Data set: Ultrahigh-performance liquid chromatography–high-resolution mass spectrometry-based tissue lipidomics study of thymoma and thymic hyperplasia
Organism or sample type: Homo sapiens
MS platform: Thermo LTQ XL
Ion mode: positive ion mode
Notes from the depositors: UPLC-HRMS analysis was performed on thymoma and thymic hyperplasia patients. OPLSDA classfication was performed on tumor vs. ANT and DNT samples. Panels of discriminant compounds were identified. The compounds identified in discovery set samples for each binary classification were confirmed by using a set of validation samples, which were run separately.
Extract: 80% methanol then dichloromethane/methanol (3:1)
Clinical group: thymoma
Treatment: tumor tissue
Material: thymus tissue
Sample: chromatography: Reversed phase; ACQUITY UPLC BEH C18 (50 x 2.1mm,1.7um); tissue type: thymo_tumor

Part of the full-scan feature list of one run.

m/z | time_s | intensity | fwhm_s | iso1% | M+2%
584.309 | 55 | 3.5e4 | 5 | - | -
556.439 | 55 | 3.3e4 | 6 | - | -
550.288 | 55 | 2.9e4 | 8 | - | -
616.343 | 55 | 1.7e4 | 6 | - | -
463.129 | 55 | 1.7e4 | 4 | - | -
485.286 | 55 | 1.5e4 | 4 | - | -
512.413 | 56 | 3.8e4 | 5 | - | -
674.459 | 56 | 3.3e4 | 6 | - | -
542.261 | 56 | 2.8e4 | 5 | - | -
489.318 | 56 | 2.3e4 | 5 | - | -
600.464 | 56 | 2.3e4 | 4 | - | -
577.368 | 56 | 2.0e4 | 4 | - | -
506.357 | 56 | 1.6e4 | 4 | - | -
554.321 | 56 | 1.6e4 | 6 | - | -
1057.622 | 56 | 9.7e4 | 4 | 53 | -
426.356 | 56 | 7.9e4 | 4 | 20 | -
1007.603 | 56 | 5.5e4 | 9 | 52 | -
1049.649 | 56 | 3.6e4 | 9 | 87 | -
286.310 | 56 | 3.5e4 | 8 | - | -
478.328 | 56 | 2.8e4 | 8 | - | -
1041.687 | 56 | 2.4e4 | 4 | 63 | -
973.622 | 56 | 2.0e4 | 4 | - | -
610.324 | 56 | 1.9e4 | 4 | - | -
658.507 | 56 | 1.6e4 | 4 | - | -
769.601 | 56 | 1.5e4 | 4 | - | -
496.251 | 56 | 1.4e4 | 6 | - | -
466.292 | 56 | 1.3e4 | 4 | - | -
965.585 | 56 | 1.3e4 | 6 | - | -
518.320 | 57 | 1.1e5 | 5 | - | -
568.278 | 57 | 7.0e4 | 5 | 26 | -
444.367 | 57 | 5.4e4 | 5 | 27 | -
468.388 | 57 | 4.7e4 | 5 | - | -
552.303 | 57 | 3.3e4 | 6 | - | -
424.362 | 57 | 2.9e4 | 6 | - | -
955.574 | 57 | 2.7e4 | 7 | - | -
627.406 | 57 | 2.2e4 | 4 | - | -
635.409 | 57 | 2.1e4 | 4 | 47 | -
504.344 | 57 | 2.0e4 | 7 | - | -
445.291 | 57 | 1.9e4 | 6 | - | -
614.481 | 57 | 1.7e4 | 7 | - | -
1067.696 | 57 | 1.7e4 | 4 | - | -
124.337 | 57 | 1.5e4 | 4 | - | -
1051.669 | 58 | 1.2e5 | 5 | 48 | 17
124.086 | 58 | 3.8e4 | 7 | - | -
470.382 | 58 | 2.2e4 | 5 | - | -
130.590 | 58 | 1.5e4 | 6 | - | -
132.582 | 58 | 1.4e4 | 5 | - | -
598.383 | 58 | 1.3e4 | 6 | - | -
983.607 | 59 | 9.1e4 | 4 | 46 | -
530.304 | 59 | 8.2e4 | 5 | 29 | -
949.621 | 59 | 7.3e4 | 5 | 40 | -
196.838 | 59 | 4.5e4 | 6 | - | -
1043.698 | 59 | 4.1e4 | 5 | 78 | -
478.321 | 59 | 3.6e4 | 4 | - | -
570.454 | 59 | 3.6e4 | 5 | - | -
591.383 | 59 | 2.8e4 | 4 | - | -
380.336 | 59 | 2.1e4 | 6 | - | -
278.247 | 59 | 2.0e4 | 8 | - | -
326.305 | 59 | 1.3e4 | 7 | - | -
311.305 | 59 | 1.3e4 | 6 | - | -
959.606 | 60 | 1.0e5 | 5 | 44 | 15
1001.653 | 60 | 9.2e4 | 5 | 44 | 14
933.588 | 60 | 5.1e4 | 5 | 56 | 19
526.429 | 60 | 3.7e4 | 5 | 40 | -
794.876 | 60 | 1.7e4 | 7 | - | -
419.292 | 60 | 1.7e4 | 4 | - | -
594.373 | 60 | 1.4e4 | 7 | - | -
312.325 | 60 | 1.4e4 | 7 | - | -
120.078 | 60 | 1.2e4 | 8 | - | -
981.590 | 61 | 7.7e4 | 8 | 58 | -
518.263 | 61 | 6.0e4 | 5 | 25 | -
254.248 | 61 | 2.8e4 | 5 | - | -
198.721 | 61 | 2.1e4 | 9 | - | -
389.289 | 61 | 1.8e4 | 4 | - | -
182.081 | 61 | 1.7e4 | 25 | - | -
446.419 | 61 | 1.7e4 | 4 | - | -
352.295 | 61 | 1.6e4 | 4 | - | -
429.158 | 61 | 1.2e4 | 7 | - | -
556.337 | 62 | 8.9e4 | 5 | 21 | -
482.403 | 62 | 6.6e4 | 4 | - | -
369.310 | 62 | 6.4e4 | 5 | 14 | -
128.070 | 62 | 5.5e4 | 4 | - | -
282.279 | 62 | 5.0e4 | 7 | - | -
312.362 | 62 | 3.5e4 | 5 | - | -
336.310 | 62 | 3.3e4 | 4 | - | -
383.325 | 62 | 3.0e4 | 7 | 29 | -
423.320 | 62 | 2.7e4 | 5 | - | -
533.501 | 62 | 2.0e4 | 4 | - | -
384.346 | 62 | 1.8e4 | 13 | - | -
328.320 | 62 | 1.4e4 | 5 | - | -
316.230 | 62 | 1.2e4 | 5 | - | -
326.377 | 63 | 9.1e4 | 5 | 17 | -
438.377 | 63 | 8.3e4 | 5 | 20 | -
480.340 | 63 | 8.1e4 | 6 | - | -
459.306 | 63 | 3.7e4 | 5 | - | -
533.428 | 63 | 3.6e4 | 5 | - | -
531.271 | 63 | 1.5e4 | 7 | - | -
106.049 | 63 | 1.3e4 | 16 | - | -
413.336 | 63 | 1.2e4 | 6 | - | -
121.122 | 64 | 8.8e4 | 49 | - | -
394.351 | 64 | 5.5e4 | 5 | 22 | -
1080.631 | 64 | 2.7e4 | 4 | 54 | -
415.280 | 64 | 1.7e4 | 6 | - | -
263.237 | 64 | 1.4e4 | 6 | - | -
126.102 | 65 | 1.3e5 | 15 | 3 | -
574.384 | 65 | 5.4e4 | 6 | 28 | -
318.219 | 65 | 3.7e4 | 6 | - | -
646.389 | 65 | 2.0e4 | 6 | 43 | -
302.245 | 65 | 1.9e4 | 6 | - | -
584.470 | 65 | 1.7e4 | 8 | - | -
623.313 | 65 | 1.2e4 | 6 | - | -
639.287 | 65 | 2.4e4 | 6 | - | -
1102.616 | 65 | 2.3e4 | 6 | 44 | -
536.368 | 65 | 2.0e4 | 6 | - | -
325.320 | 65 | 1.4e4 | 7 | - | -
350.326 | 66 | 5.0e4 | 6 | - | -
314.341 | 66 | 3.2e4 | 5 | 23 | -
280.257 | 66 | 1.5e4 | 7 | - | -
628.496 | 66 | 1.3e4 | 8 | - | -
454.387 | 67 | 5.6e4 | 6 | 20 | -
468.307 | 67 | 4.8e4 | 7 | 18 | -
134.044 | 67 | 4.8e4 | 15 | - | -
147.112 | 68 | 6.1e4 | 14 | - | -
540.444 | 68 | 2.7e4 | 7 | 20 | -
534.389 | 68 | 1.6e4 | 5 | - | -
311.013 | 68 | 1.6e4 | 8 | - | -
166.122 | 68 | 1.4e4 | 11 | - | -
457.373 | 68 | 1.3e4 | 6 | - | -
114.066 | 69 | 8.7e4 | 19 | - | -
113.107 | 69 | 8.6e4 | 12 | - | -
237.091 | 69 | 5.8e4 | 9 | - | -
392.266 | 69 | 5.0e4 | 5 | - | -
175.001 | 69 | 4.7e4 | 16 | - | -
115.122 | 69 | 4.4e4 | 8 | - | -
600.399 | 69 | 3.0e4 | 7 | - | -
449.347 | 69 | 2.7e4 | 4 | 20 | -
496.418 | 69 | 2.2e4 | 7 | - | -
518.309 | 69 | 2.1e4 | 10 | - | -
182.103 | 69 | 1.9e4 | 5 | - | -
399.368 | 69 | 1.8e4 | 5 | - | -
440.311 | 69 | 1.6e4 | 6 | - | -
330.245 | 69 | 1.4e4 | 7 | - | -
376.292 | 69 | 1.3e4 | 6 | - | -
466.327 | 69 | 1.3e4 | 6 | - | -
145.169 | 69 | 1.2e4 | 12 | - | -
177.033 | 70 | 3.2e4 | 15 | - | -
452.393 | 70 | 2.7e4 | 6 | 19 | -
480.402 | 70 | 1.7e4 | 7 | 44 | -
490.327 | 70 | 1.6e4 | 7 | - | -
270.315 | 70 | 1.4e4 | 7 | - | -
869.200 | 70 | 1.3e4 | 7 | - | -
524.347 | 71 | 4.3e4 | 9 | 46 | -
427.297 | 71 | 3.1e4 | 7 | - | -
535.517 | 71 | 1.9e4 | 5 | - | -
283.274 | 71 | 1.6e4 | 5 | 23 | -
326.305 | 71 | 1.2e4 | 6 | - | -
511.519 | 72 | 4.9e4 | 4 | - | -
473.323 | 72 | 1.7e4 | 8 | - | -
408.367 | 72 | 1.6e4 | 7 | - | -
112.086 | 73 | 1.1e5 | 32 | - | -
1025.653 | 73 | 1.1e5 | 5 | 48 | 12
1049.651 | 73 | 1.9e4 | 5 | - | -
506.357 | 73 | 1.8e4 | 6 | - | -
273.290 | 73 | 1.7e4 | 6 | - | -
472.398 | 73 | 1.5e4 | 5 | - | -
869.537 | 73 | 1.5e4 | 9 | - | -
429.297 | 73 | 1.4e4 | 9 | - | -
1051.668 | 73 | 1.4e4 | 6 | - | -
459.356 | 73 | 1.2e4 | 8 | - | -
1003.669 | 73 | 1.2e4 | 5 | - | -
425.372 | 74 | 8.2e4 | 6 | 20 | -
116.417 | 74 | 4.8e4 | 4 | - | -
425.135 | 74 | 3.5e4 | 15 | - | -
561.533 | 74 | 2.3e4 | 7 | 40 | -
131.094 | 74 | 2.3e4 | 6 | - | -
1019.700 | 74 | 2.0e4 | 6 | 60 | -
506.348 | 74 | 1.9e4 | 4 | - | -
448.183 | 74 | 1.4e4 | 5 | - | -
198.723 | 74 | 1.4e4 | 8 | - | -
198.726 | 74 | 1.3e4 | 19 | - | -
166.086 | 75 | 1.1e5 | 20 | 6 | -
318.300 | 75 | 5.1e4 | 13 | 15 | -
411.357 | 75 | 4.1e4 | 6 | 32 | -
230.248 | 75 | 3.9e4 | 10 | 13 | -
300.289 | 75 | 3.4e4 | 13 | - | -
1073.746 | 75 | 2.7e4 | 5 | 65 | -
196.842 | 75 | 2.7e4 | 11 | - | -
274.269 | 75 | 1.7e4 | 11 | - | -
274.267 | 75 | 1.4e4 | 8 | - | -
398.434 | 75 | 1.3e4 | 4 | - | -
274.280 | 75 | 1.2e4 | 26 | - | -
585.531 | 76 | 1.2e5 | 8 | 30 | 5
524.409 | 76 | 4.0e4 | 5 | 29 | -
437.372 | 76 | 3.4e4 | 7 | 24 | -
938.571 | 76 | 2.5e4 | 5 | 44 | -
601.503 | 76 | 2.2e4 | 8 | 37 | -
454.169 | 76 | 2.0e4 | 14 | - | -
1031.698 | 76 | 1.4e4 | 6 | 56 | -
128.070 | 77 | 4.0e4 | 5 | - | -
105.042 | 77 | 3.5e4 | 9 | - | -
